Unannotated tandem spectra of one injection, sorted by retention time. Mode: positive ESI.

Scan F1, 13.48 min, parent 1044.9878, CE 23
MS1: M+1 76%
strong (>30%): 909.007 260.298 228.962 202.089 134.174

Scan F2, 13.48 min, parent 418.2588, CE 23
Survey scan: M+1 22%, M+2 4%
strong (>30%): 418.258 387.129 296.822 228.966 106.060

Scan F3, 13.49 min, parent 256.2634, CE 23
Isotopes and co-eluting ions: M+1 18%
strong (>30%): 256.263

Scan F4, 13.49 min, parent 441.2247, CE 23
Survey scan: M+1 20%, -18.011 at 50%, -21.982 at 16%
strong (>30%): 441.224
weak (<5%): 228.962

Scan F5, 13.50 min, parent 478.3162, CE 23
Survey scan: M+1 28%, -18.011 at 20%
strong (>30%): 318.039 218.007 63.085 55.921

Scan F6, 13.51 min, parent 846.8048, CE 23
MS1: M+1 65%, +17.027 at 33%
strong (>30%): 803.434 801.939 661.609 617.647 575.503 573.490 549.491 228.972 202.089

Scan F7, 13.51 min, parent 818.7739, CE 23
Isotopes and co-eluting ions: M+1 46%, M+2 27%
strong (>30%): 420.112 411.760 386.666 373.287 354.412 228.967 202.089 187.825 106.882 102.128 86.078

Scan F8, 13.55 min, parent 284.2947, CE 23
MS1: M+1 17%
strong (>30%): 284.294

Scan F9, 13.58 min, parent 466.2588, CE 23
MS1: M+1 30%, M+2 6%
strong (>30%): 461.731 228.971 203.966 202.090 131.078

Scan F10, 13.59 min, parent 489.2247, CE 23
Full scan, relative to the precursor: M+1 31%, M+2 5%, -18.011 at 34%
strong (>30%): 489.225
weak (<5%): 433.252 400.985 377.188 342.896 297.047 260.727 228.968 167.068 133.060 127.070 64.091

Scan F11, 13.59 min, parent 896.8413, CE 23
strong (>30%): 599.503
medium (5-30%): 623.577 601.518 600.505 597.486
weak (<5%): 879.741 612.384 598.492 337.273 263.237 245.228 228.973 228.959 202.089 95.086

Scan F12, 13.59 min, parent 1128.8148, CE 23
strong (>30%): 429.088 355.070 299.062 239.095 221.084
medium (5-30%): 504.109 503.107 430.091 360.027 359.028 357.067 356.071 297.082 295.104 281.052 225.043 223.064 202.089

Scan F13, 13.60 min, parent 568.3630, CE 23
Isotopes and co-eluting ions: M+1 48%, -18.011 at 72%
strong (>30%): 483.271 228.962
medium (5-30%): 558.035 488.781 487.944 463.468 245.211 107.967 105.017 80.934

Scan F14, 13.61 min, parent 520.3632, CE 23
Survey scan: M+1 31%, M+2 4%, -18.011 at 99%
strong (>30%): 352.865 258.945 217.808

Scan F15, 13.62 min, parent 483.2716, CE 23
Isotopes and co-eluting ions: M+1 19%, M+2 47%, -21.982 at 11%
strong (>30%): 467.358 399.178 327.202 228.965 107.967 89.060
medium (5-30%): 389.063 231.978 184.072

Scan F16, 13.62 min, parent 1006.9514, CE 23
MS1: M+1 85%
strong (>30%): 582.190 444.096 361.746 343.335 301.215 228.966 202.849 187.930 126.165 108.870

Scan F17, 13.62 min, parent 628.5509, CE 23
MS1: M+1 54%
strong (>30%): 609.403 525.210 286.063 244.075 202.089 153.168 143.947 101.855 69.911

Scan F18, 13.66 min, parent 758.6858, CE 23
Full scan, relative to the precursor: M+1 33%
strong (>30%): 758.685
medium (5-30%): 390.342 389.339
weak (<5%): 504.107 503.107 430.090 429.089 415.037 359.029 355.070 300.063 299.061 281.051 239.095 221.084 202.078 184.074

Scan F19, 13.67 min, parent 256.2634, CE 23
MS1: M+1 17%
strong (>30%): 256.263
weak (<5%): 202.078

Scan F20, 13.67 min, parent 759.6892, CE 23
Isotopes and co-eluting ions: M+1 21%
strong (>30%): 759.690
medium (5-30%): 390.343 389.339
weak (<5%): 505.108 504.109 503.107 430.091 429.090 415.038 391.346 360.030 359.029 355.069 300.062 299.062 281.051 202.078 184.073

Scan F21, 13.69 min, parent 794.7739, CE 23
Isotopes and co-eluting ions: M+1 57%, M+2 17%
strong (>30%): 228.972 202.078
medium (5-30%): 743.382 570.139 567.297 478.151 260.295 254.152 228.958 209.161 209.118

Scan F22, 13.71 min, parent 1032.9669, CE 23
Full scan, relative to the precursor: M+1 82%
strong (>30%): 521.731 252.296 236.207 190.155 162.939 158.195 138.965

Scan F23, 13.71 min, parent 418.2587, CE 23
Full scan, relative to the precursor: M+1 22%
strong (>30%): 228.965 207.933 129.164 118.979 97.866 52.065

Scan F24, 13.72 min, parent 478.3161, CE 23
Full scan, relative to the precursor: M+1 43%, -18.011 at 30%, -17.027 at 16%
strong (>30%): 280.952 140.955 108.023 71.930 65.097

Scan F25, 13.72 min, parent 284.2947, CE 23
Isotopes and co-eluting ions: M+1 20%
strong (>30%): 284.294

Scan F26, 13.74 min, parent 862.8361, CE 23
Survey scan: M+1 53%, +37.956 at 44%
strong (>30%): 102.128
medium (5-30%): 334.007 273.255 228.965 207.796 202.089 172.955

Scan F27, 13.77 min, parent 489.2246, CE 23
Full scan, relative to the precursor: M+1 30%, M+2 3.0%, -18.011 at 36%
strong (>30%): 489.225
weak (<5%): 475.179 433.251 430.914 409.463 400.985 377.189 250.144 228.970 228.957 194.871 162.066 128.986

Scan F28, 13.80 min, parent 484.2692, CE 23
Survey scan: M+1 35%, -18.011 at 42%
strong (>30%): 484.275
medium (5-30%): 467.357 399.178 133.086 107.967
weak (<5%): 64.091

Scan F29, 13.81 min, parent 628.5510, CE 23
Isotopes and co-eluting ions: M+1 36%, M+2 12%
strong (>30%): 513.971 500.784 498.530 489.654 395.284 395.249 382.463 332.728 283.888 202.089 155.863 137.898 133.086 118.159

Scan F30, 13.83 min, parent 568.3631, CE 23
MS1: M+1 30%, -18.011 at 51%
strong (>30%): 483.271
medium (5-30%): 248.023 95.990

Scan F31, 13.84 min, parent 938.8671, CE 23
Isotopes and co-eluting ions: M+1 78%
strong (>30%): 938.863 102.128
medium (5-30%): 739.284 312.982 228.966 202.089 163.078 106.987

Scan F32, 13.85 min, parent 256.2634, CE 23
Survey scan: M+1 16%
strong (>30%): 256.263

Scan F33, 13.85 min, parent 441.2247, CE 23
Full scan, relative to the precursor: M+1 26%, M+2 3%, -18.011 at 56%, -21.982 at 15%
strong (>30%): 441.224
weak (<5%): 228.966

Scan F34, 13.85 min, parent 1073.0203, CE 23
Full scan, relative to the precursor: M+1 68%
strong (>30%): 933.108 624.326 537.721 336.280 228.967 209.075 202.089

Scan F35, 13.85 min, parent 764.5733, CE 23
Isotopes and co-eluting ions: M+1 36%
strong (>30%): 102.128
medium (5-30%): 663.453 607.390
weak (<5%): 678.828 619.204 583.877 547.935 505.132 491.377 386.004 116.996 96.111 85.101

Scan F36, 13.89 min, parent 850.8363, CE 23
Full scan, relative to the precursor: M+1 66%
strong (>30%): 577.518 551.503
medium (5-30%): 549.487 239.238 228.963 202.089 102.128
weak (<5%): 594.209 443.732 278.970 191.159 147.940 126.986

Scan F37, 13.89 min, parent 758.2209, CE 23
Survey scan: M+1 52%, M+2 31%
strong (>30%): 503.107 429.089 415.037 359.029 355.069 299.062 281.051
medium (5-30%): 389.339 369.124 341.018 299.082 295.103 239.096 225.043 221.084 184.074 167.056 149.045

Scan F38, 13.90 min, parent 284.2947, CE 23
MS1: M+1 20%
strong (>30%): 284.294

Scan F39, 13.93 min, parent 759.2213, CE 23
strong (>30%): 504.107 430.089 429.087 416.037 359.029 356.071 300.062 299.062 281.051 202.078 184.074
medium (5-30%): 503.108 415.038 360.029 355.071 282.053 239.096 149.045

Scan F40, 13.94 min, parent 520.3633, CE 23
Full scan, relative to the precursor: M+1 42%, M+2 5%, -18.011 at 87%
strong (>30%): 202.078
medium (5-30%): 423.115 364.368 292.867 203.082 187.196 150.163 123.091

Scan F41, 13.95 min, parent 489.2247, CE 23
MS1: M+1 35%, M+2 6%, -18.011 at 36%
strong (>30%): 489.225
weak (<5%): 433.251 415.217 400.984 377.189 290.034 224.264 202.078 136.914 97.054

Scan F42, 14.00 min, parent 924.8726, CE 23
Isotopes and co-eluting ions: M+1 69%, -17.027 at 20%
strong (>30%): 651.606 623.574 228.964
medium (5-30%): 876.993 792.468 342.069 230.207 170.168 154.856 118.940

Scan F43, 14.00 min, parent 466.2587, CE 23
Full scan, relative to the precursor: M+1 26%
strong (>30%): 381.169 375.941 312.012 228.968 176.024 124.907

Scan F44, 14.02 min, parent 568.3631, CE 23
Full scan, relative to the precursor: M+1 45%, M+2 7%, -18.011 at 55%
strong (>30%): 483.272 391.143 228.969
medium (5-30%): 350.813 72.936 65.966 62.914

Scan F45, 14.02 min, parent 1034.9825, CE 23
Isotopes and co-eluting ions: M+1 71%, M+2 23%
strong (>30%): 512.955 267.046 266.300 202.089

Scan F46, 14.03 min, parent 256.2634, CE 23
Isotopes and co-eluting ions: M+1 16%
strong (>30%): 256.263

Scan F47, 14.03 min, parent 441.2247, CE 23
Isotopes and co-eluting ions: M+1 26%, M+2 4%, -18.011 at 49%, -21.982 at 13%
strong (>30%): 441.224
weak (<5%): 228.966

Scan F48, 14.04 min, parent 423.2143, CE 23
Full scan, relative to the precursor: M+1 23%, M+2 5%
strong (>30%): 423.214
weak (<5%): 375.948 313.261 312.131 237.782 228.967 193.089 175.060 111.895

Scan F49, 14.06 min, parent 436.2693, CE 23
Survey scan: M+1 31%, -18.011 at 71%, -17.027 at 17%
strong (>30%): 389.242 228.962 181.146 93.074

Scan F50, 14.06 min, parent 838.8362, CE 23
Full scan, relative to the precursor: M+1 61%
strong (>30%): 202.089 102.128
medium (5-30%): 648.363 569.805 494.356

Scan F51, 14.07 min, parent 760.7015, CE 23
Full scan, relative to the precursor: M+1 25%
strong (>30%): 760.701
medium (5-30%): 392.358 391.355 184.073
weak (<5%): 505.107 431.086 417.035 369.352 361.027 359.028 357.068 356.071 355.069 301.060 300.062 299.062 281.052 228.967

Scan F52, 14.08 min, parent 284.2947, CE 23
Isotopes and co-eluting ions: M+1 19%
strong (>30%): 284.294

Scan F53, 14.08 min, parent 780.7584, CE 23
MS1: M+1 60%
strong (>30%): 624.317 482.528 385.350 369.352 228.971 226.163 184.073 116.008 97.077 95.874 90.019

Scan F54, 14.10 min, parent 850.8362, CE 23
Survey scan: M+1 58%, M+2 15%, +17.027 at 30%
strong (>30%): 577.518 551.503
medium (5-30%): 549.489
weak (<5%): 578.525 576.504 356.084 183.798

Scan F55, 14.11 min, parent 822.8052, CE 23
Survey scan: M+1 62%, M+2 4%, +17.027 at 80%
strong (>30%): 549.487 525.078 523.471 342.892 285.876 228.971 202.067 133.876

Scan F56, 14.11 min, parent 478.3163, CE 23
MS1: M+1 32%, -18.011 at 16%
strong (>30%): 288.321 228.971 228.960 210.141 87.072 67.080 66.000

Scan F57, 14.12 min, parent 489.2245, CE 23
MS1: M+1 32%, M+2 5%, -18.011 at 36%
strong (>30%): 489.225
weak (<5%): 459.719 433.251 401.680 377.187 228.963 202.089 71.096 64.919

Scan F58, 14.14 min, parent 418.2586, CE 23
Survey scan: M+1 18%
strong (>30%): 395.560 348.517 228.967 156.541 63.247 54.735
medium (5-30%): 60.498 58.667 57.810

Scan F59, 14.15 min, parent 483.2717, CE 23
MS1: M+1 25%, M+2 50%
strong (>30%): 467.357 399.178 133.086 107.967
medium (5-30%): 443.771 361.114 358.949 323.841 321.225 228.970 221.059 68.089

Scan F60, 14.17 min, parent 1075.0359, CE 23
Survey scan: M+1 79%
strong (>30%): 999.778 848.874 767.565 639.335 434.696 413.302 225.031 211.123 202.089

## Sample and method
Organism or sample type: Homo sapiens
Instrument: Thermo Orbitrap Exploris 240
Preparation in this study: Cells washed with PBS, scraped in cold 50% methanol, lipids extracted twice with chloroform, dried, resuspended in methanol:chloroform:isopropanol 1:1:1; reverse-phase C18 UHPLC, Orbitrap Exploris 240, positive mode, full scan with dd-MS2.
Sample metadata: material: cultured fibroblast cells; strain: HFF-hTERT fibroblasts; treatment: HCMV infection (TB40/E-GFP); time: 48 hours post infection; chromatography: Reversed phase; Phenomenex Kinetex C18 (100 x 2.1mm,2.6um)
Study: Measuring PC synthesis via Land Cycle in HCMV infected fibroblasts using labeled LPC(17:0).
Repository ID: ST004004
